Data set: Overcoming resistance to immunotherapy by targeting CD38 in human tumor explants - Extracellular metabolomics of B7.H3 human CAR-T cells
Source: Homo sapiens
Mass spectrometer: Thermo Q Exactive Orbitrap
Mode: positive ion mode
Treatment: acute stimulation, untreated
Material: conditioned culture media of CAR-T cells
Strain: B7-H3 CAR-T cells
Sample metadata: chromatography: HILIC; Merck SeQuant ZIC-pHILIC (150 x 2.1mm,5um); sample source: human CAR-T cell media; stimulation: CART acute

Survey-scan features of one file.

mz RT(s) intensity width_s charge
85.076 5 3.7e6 5 -
171.113 6 3.7e6 11 -
171.113 18 3.6e6 17 -
171.113 52 3.7e6 24 -
171.113 60 4.0e6 17 -
118.086 60 3.7e6 86 -
171.113 82 3.7e6 12 -
391.285 98 3.9e6 12 1
714.606 101 7.7e6 12 1
686.574 103 6.2e6 13 1
399.251 103 4.0e6 15 1
415.212 108 5.7e7 15 1
432.238 108 2.8e7 14 1
409.179 108 9.5e6 10 1
393.286 108 6.3e6 14 -
119.086 108 5.3e6 10 -
352.160 108 4.2e6 12 1
327.253 108 3.5e6 16 1
149.060 109 5.5e7 13 1
315.123 109 1.5e7 13 1
332.149 109 1.3e7 12 1
524.372 109 4.0e6 17 1
118.065 109 3.3e6 15 1
218.139 110 7.5e6 10 1
124.087 110 7.1e6 5 -
163.075 110 4.7e6 16 1
106.014 110 3.3e6 10 -
367.132 114 1.8e7 8 1
496.340 115 4.2e6 21 1
369.079 115 3.8e6 10 1
160.035 118 1.0e7 7 -
438.169 118 4.5e6 21 1
176.062 118 3.9e6 6 -
91.054 120 1.4e7 10 1
520.333 120 4.5e6 11 1
686.231 120 4.5e6 10 1
335.106 121 1.9e9 10 1
160.043 121 1.3e9 10 1
176.071 121 6.9e8 10 1
357.088 121 2.4e8 10 1
114.037 121 1.2e8 10 1
352.132 121 8.9e7 10 1
691.186 121 8.3e7 9 1
373.062 121 3.2e7 10 1
307.111 121 3.2e7 10 1
189.069 121 2.3e7 10 1
476.307 121 5.9e6 11 1
494.142 121 4.8e6 7 -
398.114 121 4.1e6 14 -
669.204 121 3.7e6 8 1
161.042 122 1.0e7 9 -
142.032 122 8.7e6 10 1
177.068 122 3.4e6 9 -
380.164 123 5.7e6 18 1
432.280 124 1.1e7 9 1
643.225 125 4.0e6 9 -
353.048 125 3.3e6 8 -
309.127 126 2.7e8 8 1
228.159 126 1.0e8 8 1
388.254 126 1.7e7 8 1
331.109 126 8.1e6 7 1
351.101 126 5.2e6 9 1
327.201 128 3.4e6 8 1
170.118 128 3.3e6 10 -
344.228 129 2.1e7 7 1
427.153 129 1.4e7 7 1
124.087 130 6.8e6 5 -
300.202 131 2.0e7 6 1
283.175 131 1.3e7 6 1
226.071 131 5.1e6 7 1
190.119 131 4.2e6 7 1
352.133 132 7.3e7 6 -
192.160 132 7.2e7 7 1
180.102 132 5.1e7 7 1
239.149 132 3.3e7 6 1
528.181 132 2.4e7 6 1
353.117 132 1.1e7 6 1
256.176 132 7.8e6 6 1
550.163 132 7.7e6 6 1
301.122 132 5.9e6 6 1
454.111 133 9.7e6 7 1
240.123 133 5.9e6 6 1
73.076 133 3.9e6 5 -
112.087 133 3.7e6 8 -
202.087 133 3.6e6 6 1
174.149 133 3.4e6 8 -
515.170 139 5.9e6 48 1
195.123 140 2.5e7 16 1
184.061 140 6.5e6 15 1
114.092 145 1.7e7 12 1
213.087 145 3.4e6 14 -
178.086 147 6.4e6 21 1
160.076 150 6.1e7 12 1
167.082 150 7.9e6 13 1
104.071 150 6.3e6 20 1
127.039 150 4.1e6 10 1
181.026 151 1.8e7 10 1
222.053 151 5.4e6 10 1
172.133 151 5.0e6 31 1
198.053 151 4.9e6 10 1
151.097 161 1.8e7 13 1
168.123 161 4.1e6 13 1
194.081 166 3.3e7 27 1
211.108 166 3.4e6 15 1
156.066 168 5.2e6 21 1
158.118 171 1.1e7 8 -
118.086 174 4.6e6 50 -
100.076 174 4.4e6 21 1
158.118 175 1.3e7 8 1
79.021 175 1.1e7 5 -
85.076 176 4.8e6 5 -
123.050 179 3.5e6 5 -
79.021 180 3.7e7 9 1
123.055 182 7.0e8 13 1
124.059 182 4.6e7 13 1
243.098 182 6.5e6 15 1
167.093 186 3.5e7 14 1
90.055 186 6.8e6 14 1
190.050 186 5.3e6 18 1
425.138 187 1.2e7 35 1
246.170 188 1.1e7 22 -
97.076 188 6.8e6 10 1
263.096 188 5.7e6 17 1
220.108 188 3.6e6 17 1
97.040 189 5.4e6 10 1
355.063 191 1.4e8 13 1
120.066 191 2.1e7 14 1
160.061 191 8.3e6 18 1
299.070 191 6.2e6 17 1
140.082 191 3.8e6 22 -
212.103 193 2.6e7 21 1
192.087 193 7.8e6 12 1
144.982 193 3.3e6 19 1
185.092 212 1.3e7 15 1
113.071 212 3.9e6 5 -
127.087 213 2.0e7 15 -
139.050 213 4.6e6 6 -
137.046 216 3.4e6 13 1
113.071 218 8.0e6 6 1
139.050 218 7.3e6 5 -
377.146 218 3.8e6 21 1
233.158 218 3.5e6 21 1
200.056 219 1.1e7 12 1
121.040 220 1.2e7 13 1
199.080 220 5.1e6 15 1
232.154 222 3.0e7 22 -
139.050 222 7.6e6 10 1
151.062 222 3.7e6 20 1
170.081 223 4.7e8 8 1
347.141 224 7.0e6 13 1
196.078 224 4.2e6 16 1
152.071 225 6.9e7 16 1
134.060 225 1.1e7 16 1
274.055 225 4.4e6 16 1
124.076 225 3.4e6 14 -
73.076 225 3.4e6 7 -
112.087 225 3.3e6 16 1
308.094 226 4.6e6 9 1
143.082 227 4.0e6 15 1
168.066 229 2.9e7 14 1
150.055 229 1.8e7 13 1
127.050 232 3.9e6 15 -
150.076 234 3.9e6 37 -
336.109 241 2.2e7 36 -
337.102 245 5.2e6 36 1
335.106 246 1.2e8 36 -
172.061 246 4.3e7 17 1
252.108 247 1.6e7 16 1
137.046 247 6.9e6 14 1
251.078 247 5.6e6 14 1
112.051 247 5.4e6 7 -
180.087 250 1.2e7 29 1
112.051 253 5.9e6 12 1
180.066 260 6.0e6 22 -
143.082 260 5.1e6 16 -
114.066 262 9.5e6 3 -
112.039 263 9.2e6 13 1
242.100 263 3.8e6 15 1
220.118 266 6.7e7 17 1
375.099 266 2.1e7 28 1
290.123 266 1.8e7 16 1
328.139 266 1.7e7 40 1
160.043 266 8.9e6 18 -
410.120 266 4.6e6 14 1
176.038 266 4.4e6 18 -
705.226 266 3.6e6 14 1
309.127 267 3.6e7 23 1
210.134 267 8.4e6 15 1
83.060 267 4.6e6 12 -
115.087 269 4.9e6 12 1
466.176 270 3.1e7 21 1
180.077 270 4.5e6 39 -
114.062 270 3.9e6 6 -
218.139 271 2.9e7 21 1
138.066 271 5.5e6 41 1
358.154 271 4.1e6 20 1
198.088 273 1.3e8 43 1
120.081 275 7.5e6 5 -
114.070 275 6.6e6 17 1
166.073 275 5.1e6 18 1
